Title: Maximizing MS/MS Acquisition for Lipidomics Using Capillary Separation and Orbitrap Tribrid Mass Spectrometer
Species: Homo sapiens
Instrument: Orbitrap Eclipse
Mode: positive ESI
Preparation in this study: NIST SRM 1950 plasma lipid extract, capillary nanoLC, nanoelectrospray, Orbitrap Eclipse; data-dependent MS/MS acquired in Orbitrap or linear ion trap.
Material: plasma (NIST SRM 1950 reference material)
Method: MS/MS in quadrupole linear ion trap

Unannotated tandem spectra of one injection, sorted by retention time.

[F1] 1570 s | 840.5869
<pre>
85.9970 <16>
104.1141 <4>
146.9840 <6>
184.0591 <100>
185.0320 <25>
186.0831 <20>
187.0271 <7>
478.1991 <5>
657.6030 <21>
781.5790 <42>
</pre>

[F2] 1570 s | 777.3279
<pre>
146.9980 <19>
184.0441 <44>
300.3520 <100>
387.2740 <70>
388.3110 <79>
390.3760 <19>
391.3170 <19>
594.5870 <19>
718.5180 <14>
760.3431 <21>
</pre>

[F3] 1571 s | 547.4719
<pre>
69.0111 <41>
81.0500 <58>
83.0811 <26>
95.0490 <69>
97.0861 <45>
109.1080 <33>
121.0400 <33>
135.1260 <34>
184.0630 <100>
492.4221 <35>
</pre>

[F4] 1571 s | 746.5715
<pre>
86.1011 <4>
184.0441 <100>
185.0320 <16>
186.0421 <6>
286.2151 <40>
746.5720 <7>
</pre>

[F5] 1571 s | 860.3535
<pre>
86.0721 <4>
87.0721 <100>
88.0390 <15>
184.0630 <33>
185.1100 <3>
267.9850 <2>
284.0100 <3>
502.3321 <2>
547.0510 <9>
547.9650 <6>
</pre>

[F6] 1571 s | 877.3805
<pre>
87.0561 <100>
147.0950 <6>
184.0870 <27>
308.1641 <8>
478.2810 <8>
547.0621 <38>
693.6981 <11>
694.5211 <31>
694.8860 <7>
818.4900 <5>
</pre>

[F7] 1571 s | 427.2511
<pre>
57.0360 <9>
71.0291 <15>
81.0561 <4>
97.1100 <3>
121.1151 <12>
139.1400 <31>
185.0591 <29>
202.7640 <5>
203.1250 <100>
229.0850 <3>
</pre>

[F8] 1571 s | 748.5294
<pre>
146.9350 <6>
184.0990 <100>
185.0840 <21>
186.0400 <9>
266.2380 <4>
287.2310 <13>
288.2630 <13>
364.2891 <10>
385.2591 <33>
624.5830 <10>
</pre>

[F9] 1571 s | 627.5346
<pre>
66.9560 <29>
69.0920 <23>
81.1050 <47>
83.0710 <24>
95.1210 <68>
107.0640 <21>
119.0741 <23>
121.0441 <25>
339.3200 <22>
341.3300 <100>
</pre>

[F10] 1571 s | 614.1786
<pre>
223.0120 <13>
241.0900 <22>
287.0110 <23>
301.0320 <25>
354.9351 <16>
355.9731 <29>
357.0261 <100>
358.0261 <46>
359.0580 <78>
419.1060 <12>
</pre>

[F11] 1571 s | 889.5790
<pre>
95.0500 <16>
183.9881 <67>
263.0551 <12>
341.1940 <16>
342.3510 <30>
504.0260 <16>
504.3501 <21>
611.9481 <10>
629.1191 <12>
629.6560 <100>
</pre>

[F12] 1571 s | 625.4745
<pre>
221.0670 <42>
221.9361 <27>
225.0860 <49>
239.0340 <61>
240.0570 <45>
295.1640 <25>
296.0880 <27>
339.3410 <27>
513.3301 <39>
569.4560 <100>
</pre>

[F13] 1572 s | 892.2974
<pre>
284.8811 <27>
298.9440 <52>
300.2240 <17>
354.9510 <71>
355.2841 <37>
355.9870 <100>
358.8600 <39>
359.2390 <22>
359.8380 <59>
371.1850 <22>
</pre>

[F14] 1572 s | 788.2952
<pre>
86.0360 <20>
146.9451 <22>
184.0960 <100>
184.9810 <11>
185.9950 <14>
262.2570 <13>
264.2201 <7>
585.5500 <12>
607.5341 <29>
731.5510 <74>
</pre>

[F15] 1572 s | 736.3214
<pre>
184.0580 <100>
184.9510 <36>
186.0121 <15>
</pre>

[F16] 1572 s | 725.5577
<pre>
95.0360 <23>
147.0011 <26>
184.0800 <26>
361.2390 <37>
362.2380 <65>
363.2610 <48>
364.1840 <21>
365.2340 <37>
543.5391 <100>
667.5051 <57>
</pre>

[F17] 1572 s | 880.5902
<pre>
86.0271 <18>
184.1531 <94>
303.7740 <37>
306.0030 <49>
311.3650 <100>
478.3320 <42>
504.3240 <18>
551.4661 <21>
603.4641 <94>
603.8880 <19>
</pre>

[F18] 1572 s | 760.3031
<pre>
88.1110 <13>
105.0390 <2>
126.0990 <7>
183.9540 <100>
300.3480 <2>
496.3930 <2>
497.4120 <3>
578.5690 <2>
</pre>

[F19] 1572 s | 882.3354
<pre>
102.0790 <4>
184.0961 <18>
297.9900 <7>
305.9920 <100>
308.3031 <5>
385.1810 <4>
577.9130 <8>
613.5120 <5>
699.4570 <10>
721.5870 <5>
</pre>

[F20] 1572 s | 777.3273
<pre>
146.9951 <13>
184.0650 <71>
300.2670 <64>
301.3450 <100>
387.3311 <17>
388.3910 <30>
389.3030 <16>
595.5900 <16>
761.1610 <27>
761.4991 <14>
</pre>

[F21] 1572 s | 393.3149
<pre>
57.0690 <100>
71.0680 <4>
149.0000 <18>
149.9860 <17>
151.0080 <11>
169.0580 <5>
225.1270 <11>
281.0720 <8>
333.1291 <4>
378.2790 <57>
</pre>

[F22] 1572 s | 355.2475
<pre>
56.9731 <16>
67.0230 <5>
73.0861 <79>
91.0301 <58>
148.9790 <6>
165.1450 <4>
249.0701 <12>
267.0600 <5>
268.9911 <16>
285.0230 <100>
</pre>

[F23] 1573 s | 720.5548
<pre>
86.0940 <5>
146.9980 <12>
184.0531 <100>
184.9841 <27>
186.0260 <11>
536.4610 <4>
575.5510 <6>
597.5601 <15>
597.9380 <2>
</pre>

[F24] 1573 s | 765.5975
<pre>
86.0980 <5>
184.0860 <100>
184.9960 <56>
186.0230 <64>
187.0540 <22>
188.0760 <9>
262.2121 <7>
263.2480 <5>
624.6210 <8>
706.5370 <6>
</pre>

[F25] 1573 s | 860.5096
<pre>
86.9990 <100>
184.1281 <16>
267.8971 <4>
283.9210 <4>
547.1650 <12>
577.5530 <3>
</pre>

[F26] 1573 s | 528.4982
<pre>
56.9950 <4>
85.0571 <12>
86.0711 <25>
88.9960 <5>
102.0940 <100>
104.0731 <21>
163.0860 <5>
184.0410 <28>
469.3400 <19>
510.3871 <8>
</pre>

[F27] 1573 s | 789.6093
<pre>
147.0320 <30>
183.9790 <100>
185.0290 <17>
186.0670 <14>
262.2420 <18>
264.3040 <6>
279.2610 <7>
585.5671 <8>
607.5751 <32>
731.5861 <74>
</pre>

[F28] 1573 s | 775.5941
<pre>
146.8900 <9>
184.0320 <31>
300.2971 <100>
387.3130 <31>
388.3640 <39>
390.2680 <10>
391.2101 <6>
594.5541 <11>
718.5261 <5>
760.3760 <17>
</pre>

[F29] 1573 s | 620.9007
<pre>
88.9900 <38>
133.1561 <42>
239.1190 <59>
399.6891 <28>
412.7750 <100>
427.6690 <35>
496.7201 <36>
511.8550 <73>
525.9120 <28>
539.0400 <100>
</pre>

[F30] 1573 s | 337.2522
<pre>
56.9590 <100>
58.9701 <3>
80.9940 <3>
82.9880 <3>
87.0600 <8>
95.0850 <7>
109.1411 <7>
221.0181 <10>
231.1441 <3>
277.1731 <9>
</pre>
